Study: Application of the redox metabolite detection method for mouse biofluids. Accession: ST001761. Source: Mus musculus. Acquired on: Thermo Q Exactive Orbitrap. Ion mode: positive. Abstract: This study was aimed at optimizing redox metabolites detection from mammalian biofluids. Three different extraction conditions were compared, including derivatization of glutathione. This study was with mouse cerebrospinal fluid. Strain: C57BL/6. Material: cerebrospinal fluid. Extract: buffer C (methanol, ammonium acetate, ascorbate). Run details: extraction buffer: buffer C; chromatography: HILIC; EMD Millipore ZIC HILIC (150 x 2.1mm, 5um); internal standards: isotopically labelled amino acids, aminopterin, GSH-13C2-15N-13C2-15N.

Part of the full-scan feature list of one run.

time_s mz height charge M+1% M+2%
1149 584.798 5.4e4 - - -
1149 352.899 4.0e4 - - -
1149 690.762 3.6e4 - - -
1149 164.128 2.7e4 - - -
1149 220.182 2.2e4 - - -
1149 154.134 1.9e4 - - -
1149 278.268 1.8e4 - - -
1150 531.816 4.7e4 - - -
1150 484.843 4.6e4 - - -
1150 586.785 3.9e4 - - -
1150 652.757 3.6e4 - - -
1150 139.050 3.5e4 - - -
1150 637.779 3.1e4 - - -
1150 676.769 2.6e4 - - -
1150 371.315 2.1e4 - - -
1150 692.747 2.1e4 - - -
1152 418.871 4.6e4 - - -
1152 444.851 3.3e4 - - -
1152 280.162 2.4e4 - - -
1152 140.118 1.9e4 - - -
1153 74.099 4.8e4 - - -
1153 498.831 4.2e4 - - -
1153 551.813 4.1e4 - - -
1153 657.776 2.6e4 - - -
1153 239.128 2.4e4 - - -
1153 210.112 2.2e4 - - -
1155 604.793 3.2e4 - - -
1155 317.191 2.9e4 - - -
1155 142.086 2.9e4 - - -
1155 188.129 2.5e4 - - -
1155 196.105 2.3e4 - - -
1156 445.119 3.3e4 - - -
1156 590.807 3.0e4 - - -
1156 89.107 2.4e4 - - -
1156 686.200 2.2e4 - - -
1158 123.080 2.4e4 - - -
1158 774.744 2.1e4 - - -
1159 118.068 2.7e4 - - -
1159 615.311 2.1e4 - - -
1161 711.755 8.8e4 - - -
1161 166.975 7.1e4 - - -
1161 859.709 3.2e4 - - -
1161 180.102 2.1e4 - - -
1162 217.104 7.4e4 - - -
1162 115.075 3.1e4 - - -
1162 899.728 2.9e4 - - -
1162 127.112 2.7e4 - - -
1162 87.044 2.3e4 - - -
1164 678.768 7.6e4 - - -
1164 128.946 7.6e4 - - -
1164 709.782 7.4e4 - - -
1164 954.683 6.6e4 - - -
1164 877.746 5.1e4 - - -
1164 939.746 4.2e4 - - -
1164 943.686 2.1e4 - - -
1165 835.755 6.3e4 - - -
1165 890.707 4.1e4 - - -
1165 845.274 2.8e4 - - -
1165 240.096 2.4e4 - - -
1165 197.153 2.4e4 - - -
1165 765.738 2.3e4 - - -
1165 187.133 2.3e4 - - -
1165 235.080 2.3e4 - - -
1165 814.275 2.2e4 - - -
1167 707.810 1.2e5 - - -
1167 139.050 3.7e4 - - -
1167 817.719 3.1e4 - - -
1167 647.780 2.9e4 - - -
1168 870.702 9.1e4 - - -
1168 173.078 5.9e4 - - -
1168 252.025 4.4e4 - - -
1168 441.297 3.3e4 - - -
1168 674.836 2.8e4 - - -
1168 248.931 2.6e4 - - -
1168 79.021 2.4e4 - - -
1168 166.097 2.2e4 - - -
1168 141.066 2.2e4 - - -
1168 209.942 1.9e4 - - -
1170 499.827 1.1e5 - - -
1170 729.792 9.2e4 - - -
1170 700.765 5.5e4 - - -
1170 256.059 3.2e4 - - -
1170 186.956 2.3e4 - - -
1171 425.287 1.2e5 1 21 -
1171 815.747 9.9e4 - - -
1171 466.841 9.7e4 - - -
1171 718.802 8.8e4 - - -
1171 645.810 8.1e4 - - -
1171 484.895 8.0e4 - - -
1171 824.766 7.6e4 - - -
1171 274.894 6.0e4 - - -
1171 273.167 6.0e4 - - -
1171 917.764 5.4e4 - - -
1171 215.125 5.1e4 - - -
1171 554.814 4.3e4 - - -
1171 312.907 3.6e4 - - -
1171 120.972 3.0e4 - - -
1171 593.805 2.8e4 - - -
1171 606.293 2.6e4 - - -
1173 236.921 1.4e5 - - -
1173 656.802 8.7e4 - - -
1173 866.755 7.4e4 - - -
1173 128.943 5.1e4 - - -
1173 659.776 5.0e4 - - -
1173 753.745 4.8e4 - - -
1173 128.964 4.5e4 - - -
1173 811.800 4.2e4 - - -
1173 139.050 3.6e4 - - -
1173 694.845 3.2e4 - - -
1173 137.096 2.2e4 - - -
1173 251.046 2.1e4 - - -
1173 188.129 2.0e4 - - -
1173 236.112 2.0e4 - - -
1174 448.850 4.8e4 - - -
1174 98.984 4.8e4 - - -
1174 413.859 4.6e4 - - -
1174 464.143 3.8e4 - - -
1174 857.736 3.2e4 - - -
1174 930.727 3.0e4 - - -
1174 186.185 2.9e4 - - -
1174 136.076 2.3e4 - - -
1174 298.922 2.0e4 - - -
1176 634.819 8.9e4 - - -
1176 696.819 7.8e4 - - -
1176 213.146 7.1e4 - - -
1176 319.903 5.2e4 - - -
1176 795.736 5.1e4 - - -
1176 822.740 4.8e4 - - -
1176 477.846 4.7e4 - - -
1176 360.877 3.4e4 - - -
1176 553.311 3.1e4 - - -
1176 806.728 3.0e4 - - -
1176 559.855 2.5e4 - - -
1176 253.931 2.3e4 - - -
1177 128.992 1.1e5 - - -
1177 212.936 1.1e5 - - -
1177 906.775 1.0e5 - - -
1177 665.820 9.6e4 - - -
1177 519.838 9.6e4 - - -
1177 594.802 9.4e4 - - -
1177 234.905 7.9e4 - - -
1177 780.801 7.5e4 - - -
1177 773.755 5.4e4 - - -
1177 864.783 5.4e4 - - -
1177 888.739 4.6e4 - - -
1177 542.320 4.3e4 - - -
1177 526.830 3.5e4 - - -
1177 229.141 3.0e4 - - -
1177 142.967 2.8e4 - - -
1177 350.986 2.8e4 - - -
1177 895.783 2.6e4 - - -
1177 208.190 2.4e4 - - -
1177 856.265 2.3e4 - - -
1177 200.164 2.3e4 - - -
1177 133.101 1.8e4 - - -
1179 548.865 1.3e5 - - -
1179 760.792 1.2e5 - - -
1179 716.829 1.1e5 - - -
1179 813.774 9.9e4 - - -
1179 833.784 8.9e4 - - -
1179 928.757 8.1e4 - - -
1179 932.702 7.2e4 - - -
1179 643.837 6.0e4 - - -
1179 234.929 5.9e4 - - -
1179 358.917 5.9e4 - - -
1179 727.819 5.4e4 - - -
1179 884.791 4.1e4 - - -
1179 610.863 3.3e4 - - -
1179 348.989 3.3e4 - - -
1179 320.903 3.3e4 - - -
1179 296.051 3.2e4 - - -
1179 921.710 3.1e4 - - -
1179 122.006 2.7e4 - - -
1179 761.293 2.3e4 - - -
1179 358.880 2.3e4 - - -
1180 742.756 1.4e5 - - -
1180 632.846 1.3e5 - - -
1180 550.837 1.1e5 - - -
1180 561.828 1.1e5 - - -
1180 128.914 1.0e5 - - -
1180 687.800 1.0e5 - - -
1180 749.801 8.8e4 - - -
1180 612.837 8.4e4 - - -
1180 855.765 8.2e4 - - -
1180 793.765 8.1e4 - - -
1180 837.727 8.0e4 - - -
1180 740.784 7.8e4 - - -
1180 848.719 7.6e4 - - -
1180 539.846 7.3e4 - - -
1180 908.746 5.8e4 - - -
1180 769.809 5.7e4 - - -
1180 685.828 5.6e4 - - -
1180 800.810 5.5e4 - - -
1180 910.721 5.4e4 - - -
1180 206.943 5.1e4 - - -
1180 466.855 5.0e4 - - -
1180 170.950 4.9e4 - - -
1180 689.773 4.7e4 - - -
1180 950.736 3.8e4 - - -
1180 404.886 3.4e4 - - -
1180 445.119 3.0e4 - - -
1180 111.117 2.9e4 - - -
1180 158.117 2.9e4 - - -
1180 220.177 2.7e4 - - -
1180 845.274 2.6e4 - - -
1180 211.169 2.5e4 - - -
1180 216.066 2.2e4 - - -
1182 526.883 1.4e5 - - -
1182 398.884 1.3e5 - - -
1182 316.188 1.2e5 - - -
1182 667.793 9.9e4 - - -
1182 128.993 9.7e4 - - -
1182 435.855 9.5e4 - - -
1182 623.828 9.2e4 - - -
1182 771.783 8.4e4 - - -
1182 274.935 7.2e4 - - -
1182 572.804 7.1e4 - - -
1182 169.949 6.9e4 - - -
1182 128.962 6.4e4 - - -
1182 897.755 5.3e4 - - -
1182 393.863 4.8e4 - - -
1182 378.904 4.2e4 - - -
1182 731.755 3.4e4 - - -
1182 128.071 2.9e4 - - -
1182 657.302 2.7e4 - - -
1182 251.070 2.4e4 - - -
1182 127.970 2.0e4 - - -
1183 625.785 1.2e5 - - -
1183 128.915 1.1e5 - - -
1183 128.941 4.3e4 - - -
1183 528.855 3.8e4 - - -
1183 128.965 3.6e4 - - -
1183 699.794 2.9e4 - - -
1183 196.105 2.6e4 - - -
1183 760.217 1.9e4 - - -
1185 286.928 8.3e4 - - -
1185 875.774 7.4e4 - - -
1185 751.773 7.3e4 - - -
1185 762.765 6.3e4 - - -
1185 784.744 5.3e4 - - -
1185 497.855 4.6e4 - - -
1185 261.130 4.3e4 - - -
1185 128.938 4.3e4 - - -
1185 139.050 3.9e4 - - -
1185 84.964 3.2e4 - - -
1185 299.182 3.0e4 - - -
1185 941.717 2.1e4 - - -
1186 128.960 1.1e5 - - -
1186 844.774 1.1e5 - - -
1186 603.819 1.1e5 - - -
1186 581.838 1.0e5 - - -
1186 802.783 9.4e4 - - -
1186 583.810 8.7e4 - - -
1186 488.839 6.7e4 - - -
1186 866.722 5.0e4 - - -
1186 601.846 4.7e4 - - -
1186 403.885 4.6e4 - - -
1186 919.737 4.6e4 - - -
1186 846.746 4.1e4 - - -
1186 378.878 4.1e4 - - -
1188 791.792 7.5e4 - - -
1188 615.812 3.0e4 - - -
1188 464.856 2.9e4 - - -
1188 129.138 2.2e4 - - -
1188 222.112 2.0e4 - - -
1191 886.765 8.2e4 - - -
1191 853.791 4.0e4 - - -
1191 674.837 2.7e4 - - -
1192 261.120 4.7e4 - - -
1192 519.822 3.9e4 - - -
1192 115.112 2.8e4 - - -
1192 117.102 2.3e4 - - -
1194 139.050 3.4e4 - - -
1194 524.836 3.2e4 - - -
1194 96.957 3.1e4 - - -
1194 604.794 3.0e4 - - -
1194 128.935 1.9e4 - - -
1195 352.899 3.2e4 - - -
1195 912.693 3.2e4 - - -
1195 175.112 2.2e4 - - -
1195 136.076 2.2e4 - - -
1197 551.813 4.6e4 - - -
1197 531.815 4.2e4 - - -
1198 584.798 4.0e4 - - -
1198 151.075 2.1e4 - - -
1198 104.107 1.9e4 - - -
1200 228.006 2.9e4 - - -
1200 109.101 2.5e4 - - -
1204 498.830 3.5e4 - - -
1204 549.804 3.3e4 - - -
1204 586.785 3.0e4 - - -
1204 126.128 2.4e4 - - -
1204 137.071 2.2e4 - - -
1204 454.842 2.2e4 - - -
1204 159.065 1.9e4 - - -
1206 414.849 3.7e4 - - -
1206 780.711 3.4e4 - - -
1206 736.746 3.0e4 - - -
1206 464.843 2.2e4 - - -
1206 156.102 2.2e4 - - -
1206 153.102 2.1e4 - - -
1206 714.765 2.0e4 - - -
1207 568.783 1.0e5 - - -
1207 502.812 9.1e4 - - -
1207 674.746 5.4e4 - - -
1207 652.762 4.9e4 - - -
1207 608.776 4.7e4 - - -
1207 183.138 2.0e4 - - -
1207 714.738 2.0e4 - - -
1209 462.820 1.2e5 - - -
1209 630.782 4.4e4 - - -
1209 546.793 3.4e4 - - -
1209 124.076 2.0e4 - - -
1210 334.873 5.6e4 - - -
1210 418.856 4.0e4 - - -
1210 440.838 3.8e4 - - -
1210 292.882 3.3e4 - - -
1210 436.840 3.1e4 - - -
1210 139.018 3.1e4 - - -
1210 524.819 2.8e4 - - -
1210 608.801 2.6e4 - - -
1210 690.720 2.5e4 - - -
1210 120.972 2.1e4 - - -
1210 173.153 1.9e4 - - -
1212 518.786 6.5e4 - - -
1212 330.876 5.0e4 - - -
1212 164.128 2.3e4 - - -
1212 138.919 2.3e4 - - -
1212 188.129 2.1e4 - - -
1212 312.891 2.1e4 - - -
1212 131.118 2.0e4 - - -
1213 332.162 1.1e5 - - -
1213 412.822 1.0e5 - - -
1213 478.794 7.6e4 - - -
1213 224.912 6.0e4 - - -
1213 584.757 5.2e4 - - -
1213 268.902 4.1e4 - - -
1213 600.731 3.1e4 - - -
1213 456.812 2.7e4 - - -
1213 252.889 2.4e4 - - -
1213 254.175 2.0e4 - - -
1213 154.134 1.9e4 - - -
1215 350.847 4.8e4 - - -
1215 139.018 3.8e4 - - -
1215 302.902 2.9e4 - - -
1215 430.822 2.8e4 - - -
1215 390.830 2.8e4 - - -
1215 480.856 2.0e4 - - -
1216 372.829 1.3e5 - - -
1216 240.886 2.6e4 - - -
1216 534.760 2.4e4 - - -
1216 578.742 2.4e4 - - -
1216 473.131 2.0e4 - - -
1218 78.956 9.9e4 - - -
1218 137.096 2.3e4 - - -
1218 576.410 2.3e4 - - -
1218 170.165 2.0e4 - - -
1218 190.050 1.9e4 - - -
1218 317.149 1.9e4 - - -
1219 388.803 7.9e4 - - -
1219 428.796 6.4e4 - - -
1219 494.768 6.3e4 - - -
1219 268.863 4.3e4 - - -
1219 308.856 2.8e4 - - -
1219 450.804 2.6e4 - - -
1219 214.180 2.3e4 - - -
1219 472.786 2.1e4 - - -
1219 434.830 2.0e4 - - -
1219 118.123 1.9e4 - - -
1221 300.894 2.5e4 - - -
1221 284.875 2.5e4 - - -
1221 573.219 2.4e4 - - -
1221 142.142 2.0e4 - - -
1221 152.071 2.0e4 - - -
1222 98.984 3.4e4 - - -
1222 406.803 3.0e4 - - -
1222 446.796 2.7e4 - - -
1224 444.770 5.1e4 - - -
1225 510.742 5.0e4 - - -
1225 466.778 2.3e4 - - -
1225 390.801 2.1e4 - - -
1225 296.926 2.1e4 - - -
1227 422.778 3.1e4 - - -
1227 360.829 2.0e4 - - -
1227 154.123 1.9e4 - - -
1228 284.837 5.8e4 - - -
1228 139.018 4.4e4 - - -
1228 324.829 4.3e4 - - -
1228 366.821 4.1e4 - - -
1228 212.912 2.5e4 - - -
1228 173.165 2.1e4 - - -
1228 580.322 2.1e4 - - -
1228 159.065 1.9e4 - - -
1228 240.096 1.9e4 - - -
1230 316.814 4.0e4 - - -
1230 526.715 3.5e4 - - -
1230 460.743 2.7e4 - - -
1230 202.892 2.7e4 - - -
1230 333.165 2.4e4 - - -
1230 309.227 1.9e4 - - -
